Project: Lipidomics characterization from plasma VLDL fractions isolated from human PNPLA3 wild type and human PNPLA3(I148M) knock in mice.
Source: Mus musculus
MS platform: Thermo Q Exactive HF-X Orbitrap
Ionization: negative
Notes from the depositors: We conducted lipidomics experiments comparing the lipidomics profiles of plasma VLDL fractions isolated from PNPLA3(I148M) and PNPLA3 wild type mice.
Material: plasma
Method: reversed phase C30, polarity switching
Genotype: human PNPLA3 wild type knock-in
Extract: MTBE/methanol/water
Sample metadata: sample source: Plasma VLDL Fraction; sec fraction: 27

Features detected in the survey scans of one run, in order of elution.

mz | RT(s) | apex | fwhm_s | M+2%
606.8482 | 1518 | 1.1e5 | 8 | -
287.1479 | 1519 | 1.6e5 | 8 | -
219.1097 | 1519 | 1.2e5 | 6 | -
413.1413 | 1519 | 1.0e5 | 11 | -
257.1257 | 1519 | 8.3e4 | 11 | -
229.1307 | 1519 | 8.3e4 | 10 | -
535.9355 | 1519 | 8.0e4 | 7 | -
216.1123 | 1519 | 8.0e4 | 8 | -
365.1352 | 1519 | 7.9e4 | 8 | -
656.8865 | 1520 | 3.1e5 | 6 | -
371.9016 | 1520 | 2.3e5 | 10 | -
315.1425 | 1520 | 2.0e5 | 9 | -
724.8736 | 1520 | 2.0e5 | 5 | -
397.1462 | 1520 | 2.0e5 | 6 | -
333.1535 | 1520 | 1.8e5 | 7 | -
278.1110 | 1520 | 1.7e5 | 15 | -
390.8709 | 1520 | 1.7e5 | 13 | -
311.0977 | 1520 | 1.6e5 | 6 | -
248.9408 | 1520 | 1.6e5 | 4 | -
356.1197 | 1520 | 1.6e5 | 8 | -
411.1617 | 1520 | 1.5e5 | 10 | -
792.8609 | 1520 | 1.5e5 | 5 | -
345.1533 | 1520 | 1.4e5 | 4 | -
381.1511 | 1520 | 1.4e5 | 14 | -
266.9104 | 1520 | 1.2e5 | 10 | -
304.1267 | 1520 | 1.2e5 | 17 | -
582.8815 | 1520 | 9.7e4 | 9 | -
242.1258 | 1520 | 7.2e4 | 4 | -
415.1572 | 1521 | 3.4e5 | 7 | -
299.1479 | 1521 | 2.4e5 | 8 | -
332.9225 | 1521 | 2.3e5 | 5 | -
258.1211 | 1521 | 2.2e5 | 6 | -
344.1193 | 1521 | 2.0e5 | 6 | -
295.0162 | 1521 | 1.6e5 | 8 | -
441.1720 | 1521 | 1.4e5 | 7 | -
363.0040 | 1521 | 1.3e5 | 5 | -
318.1423 | 1521 | 1.3e5 | 7 | -
276.1317 | 1521 | 1.2e5 | 4 | -
425.1412 | 1521 | 1.2e5 | 6 | -
401.1794 | 1521 | 1.2e5 | 6 | -
227.1151 | 1521 | 1.1e5 | 17 | -
334.8978 | 1521 | 1.0e5 | 5 | -
385.1471 | 1521 | 9.7e4 | 8 | -
361.1484 | 1521 | 9.4e4 | 9 | -
467.9484 | 1521 | 9.0e4 | 11 | -
430.9919 | 1521 | 8.9e4 | 7 | -
245.1256 | 1521 | 8.5e4 | 5 | -
345.1036 | 1521 | 8.3e4 | 8 | -
327.1793 | 1521 | 7.8e4 | 4 | -
443.1514 | 1522 | 3.2e5 | 8 | -
386.1300 | 1522 | 2.8e5 | 9 | -
375.1642 | 1522 | 2.8e5 | 7 | -
303.9141 | 1522 | 2.3e5 | 11 | -
357.1531 | 1522 | 2.3e5 | 9 | -
446.9064 | 1522 | 2.2e5 | 6 | -
272.1370 | 1522 | 2.1e5 | 6 | -
264.9347 | 1522 | 2.1e5 | 8 | -
439.8889 | 1522 | 2.1e5 | 8 | -
347.1689 | 1522 | 2.0e5 | 5 | -
229.9160 | 1522 | 1.9e5 | 10 | -
457.2173 | 1522 | 1.6e5 | 5 | -
400.9095 | 1522 | 1.5e5 | 4 | -
259.1051 | 1522 | 1.5e5 | 7 | -
373.1846 | 1522 | 1.5e5 | 5 | -
498.9166 | 1522 | 1.5e5 | 6 | -
507.8768 | 1522 | 1.4e5 | 8 | -
339.1791 | 1522 | 1.4e5 | 4 | -
301.1635 | 1522 | 1.3e5 | 7 | -
439.1566 | 1522 | 1.3e5 | 6 | -
443.2016 | 1522 | 1.2e5 | 4 | -
275.1367 | 1522 | 1.2e5 | 6 | -
355.1742 | 1522 | 1.1e5 | 7 | -
325.1636 | 1522 | 1.1e5 | 5 | -
270.1211 | 1522 | 1.1e5 | 11 | -
385.1847 | 1522 | 1.1e5 | 6 | -
468.8974 | 1522 | 1.1e5 | 15 | -
401.1416 | 1522 | 1.0e5 | 15 | -
285.9676 | 1522 | 1.0e5 | 7 | -
300.1317 | 1522 | 9.0e4 | 12 | -
412.8526 | 1522 | 9.0e4 | 5 | -
361.1849 | 1522 | 9.0e4 | 7 | -
255.1098 | 1522 | 8.9e4 | 8 | -
398.1792 | 1522 | 8.4e4 | 5 | -
416.1905 | 1522 | 8.3e4 | 4 | -
208.0726 | 1522 | 8.1e4 | 19 | -
402.8853 | 1522 | 8.0e4 | 5 | -
244.1068 | 1522 | 7.8e4 | 8 | -
297.1685 | 1522 | 7.3e4 | 6 | -
378.9189 | 1523 | 3.3e5 | 7 | -
371.1688 | 1523 | 2.4e5 | 7 | -
367.9072 | 1523 | 2.3e5 | 11 | -
430.9287 | 1523 | 2.2e5 | 7 | -
429.1728 | 1523 | 1.9e5 | 8 | -
369.1532 | 1523 | 1.8e5 | 5 | -
514.8937 | 1523 | 1.8e5 | 6 | -
327.1427 | 1523 | 1.7e5 | 6 | -
387.1641 | 1523 | 1.5e5 | 10 | -
427.2062 | 1523 | 1.4e5 | 6 | -
441.1360 | 1523 | 1.4e5 | 10 | -
487.2278 | 1523 | 1.3e5 | 4 | -
439.2064 | 1523 | 1.2e5 | 4 | -
566.9037 | 1523 | 1.2e5 | 5 | -
236.1139 | 1523 | 1.1e5 | 4 | -
213.0992 | 1523 | 1.0e5 | 18 | -
301.1527 | 1523 | 1.0e5 | 3 | -
396.8917 | 1523 | 9.9e4 | 5 | -
536.8851 | 1523 | 9.7e4 | 4 | -
435.8946 | 1523 | 9.2e4 | 12 | -
383.1684 | 1523 | 9.1e4 | 9 | -
311.1479 | 1523 | 8.7e4 | 7 | -
411.2119 | 1523 | 8.2e4 | 5 | -
235.9192 | 1523 | 7.8e4 | 15 | -
484.1777 | 1523 | 7.7e4 | 7 | -
455.2020 | 1523 | 7.5e4 | 5 | -
296.1355 | 1524 | 2.2e5 | 5 | -
341.1582 | 1524 | 1.8e5 | 7 | -
224.9690 | 1524 | 1.6e5 | 13 | -
386.1799 | 1524 | 1.5e5 | 10 | -
328.9042 | 1524 | 1.3e5 | 5 | -
379.1506 | 1524 | 1.3e5 | 10 | -
273.0847 | 1524 | 1.2e5 | 7 | -
475.8090 | 1524 | 1.2e5 | 6 | -
276.9735 | 1524 | 1.1e5 | 4 | -
441.2221 | 1524 | 9.8e4 | 5 | -
336.9422 | 1524 | 9.5e4 | 8 | -
343.9954 | 1524 | 9.2e4 | 4 | -
202.9180 | 1524 | 8.9e4 | 17 | -
261.9141 | 1524 | 8.6e4 | 7 | -
245.0893 | 1524 | 1.5e5 | 6 | -
260.9165 | 1524 | 1.2e5 | 8 | -
373.1479 | 1524 | 1.1e5 | 7 | -
493.8206 | 1524 | 7.6e4 | 5 | -
384.1146 | 1524 | 7.6e4 | 11 | -
272.9595 | 1525 | 1.5e5 | 6 | -
356.9244 | 1525 | 7.1e4 | 6 | -
288.9369 | 1526 | 1.4e5 | 8 | -
248.9450 | 1526 | 1.3e5 | 13 | -
403.0933 | 1526 | 9.0e4 | 10 | -
471.9436 | 1528 | 3.1e5 | 11 | -
259.9362 | 1528 | 2.4e5 | 14 | -
212.9106 | 1528 | 1.7e5 | 16 | -
301.8890 | 1528 | 1.2e5 | 12 | -
224.9704 | 1528 | 9.6e4 | 4 | -
356.9014 | 1529 | 3.1e5 | 3 | -
232.9318 | 1529 | 2.9e5 | 18 | -
239.9497 | 1529 | 2.7e5 | 6 | -
317.9656 | 1529 | 2.5e5 | 4 | -
215.8683 | 1529 | 2.2e5 | 5 | -
250.9810 | 1529 | 1.7e5 | 18 | -
247.9833 | 1529 | 1.6e5 | 12 | -
209.9266 | 1529 | 1.1e5 | 11 | -
288.1404 | 1529 | 7.7e4 | 10 | -
303.8871 | 1531 | 1.2e5 | 14 | -
249.0418 | 1536 | 2.0e5 | 4 | -
215.8683 | 1539 | 2.1e5 | 4 | -
365.8846 | 1539 | 9.2e4 | 7 | -
222.8781 | 1539 | 2.1e5 | 6 | -
247.9834 | 1539 | 1.9e5 | 4 | -
390.8714 | 1539 | 1.6e5 | 5 | -
217.8652 | 1539 | 1.6e5 | 7 | -
220.8774 | 1539 | 1.4e5 | 4 | -
249.0021 | 1539 | 1.2e5 | 8 | -
216.8795 | 1539 | 1.1e5 | 5 | -
224.8799 | 1539 | 1.0e5 | 5 | -
219.8784 | 1539 | 9.2e4 | 12 | -
221.8788 | 1539 | 7.8e4 | 9 | -
249.0483 | 1540 | 2.9e5 | 10 | -
248.8978 | 1542 | 2.5e5 | 3 | -
372.9019 | 1543 | 1.7e5 | 24 | -
440.8895 | 1543 | 1.3e5 | 24 | -
233.1256 | 1543 | 1.2e5 | 23 | -
248.9450 | 1543 | 8.8e4 | 6 | -
248.9009 | 1545 | 3.1e5 | 29 | -
225.8972 | 1545 | 2.2e5 | 5 | -
570.8474 | 1548 | 7.5e4 | 14 | -
203.0600 | 1548 | 1.1e5 | 33 | -
217.8654 | 1549 | 2.3e5 | 6 | -
352.8541 | 1549 | 2.1e5 | 5 | -
236.9297 | 1549 | 1.9e5 | 5 | -
250.9811 | 1549 | 1.2e5 | 6 | -
434.8724 | 1549 | 1.0e5 | 23 | -
248.9048 | 1550 | 1.9e5 | 8 | -
303.9142 | 1556 | 2.1e5 | 4 | -
227.8943 | 1556 | 1.9e5 | 5 | -
239.9496 | 1556 | 1.6e5 | 5 | -
293.8855 | 1556 | 1.1e5 | 5 | -
249.0020 | 1559 | 8.8e4 | 17 | -
248.9047 | 1567 | 2.2e5 | 26 | -
249.0446 | 1569 | 2.7e5 | 33 | -
272.8991 | 1570 | 7.8e4 | 92 | -
248.8979 | 1584 | 1.8e5 | 6 | -
249.0489 | 1589 | 1.9e5 | 6 | -
200.9192 | 1591 | 1.7e5 | 69 | -
249.0021 | 1592 | 8.7e4 | 9 | -
249.0041 | 1595 | 7.5e4 | 16 | -
248.9046 | 1596 | 1.9e5 | 8 | -
202.9180 | 1596 | 1.5e5 | 55 | -
248.9451 | 1599 | 7.1e4 | 6 | -
248.8993 | 1600 | 2.1e5 | 9 | -
225.8972 | 1601 | 1.6e5 | 6 | -
303.9140 | 1601 | 1.1e5 | 6 | -
248.9407 | 1604 | 7.6e4 | 14 | -
248.8982 | 1614 | 2.1e5 | 7 | -
249.0510 | 1614 | 8.6e4 | 6 | -
249.0023 | 1617 | 8.6e4 | 25 | -
248.9404 | 1618 | 9.3e4 | 10 | -
249.0072 | 1624 | 7.2e4 | 4 | -
248.9449 | 1625 | 7.9e4 | 4 | -
248.9407 | 1636 | 8.3e4 | 11 | -
249.0461 | 1642 | 2.7e5 | 13 | -
248.9494 | 1649 | 8.3e4 | 20 | -
248.9014 | 1652 | 2.9e5 | 28 | -
225.8973 | 1654 | 1.0e5 | 4 | -
249.0492 | 1657 | 2.6e5 | 14 | -
248.9973 | 1659 | 8.8e4 | 12 | -
249.0408 | 1665 | 1.3e5 | 6 | -
248.9492 | 1665 | 8.3e4 | 7 | -
249.0451 | 1670 | 3.2e5 | 20 | -
225.8972 | 1673 | 1.3e5 | 4 | -
248.9974 | 1673 | 1.1e5 | 15 | -
215.8683 | 1673 | 1.1e5 | 4 | -
217.8653 | 1673 | 7.5e4 | 5 | -
249.0493 | 1675 | 2.7e5 | 18 | -
224.9741 | 1676 | 8.9e4 | 25 | -
248.9052 | 1685 | 2.0e5 | 5 | -
248.7304 | 1695 | 7.1e4 | 22 | -
249.0501 | 1700 | 1.8e5 | 8 | -
249.0421 | 1705 | 2.4e5 | 3 | -
224.9730 | 1708 | 8.4e4 | 12 | -
248.9538 | 1712 | 1.7e5 | 5 | -
248.9493 | 1723 | 1.2e5 | 35 | -
249.0502 | 1733 | 2.5e5 | 5 | -
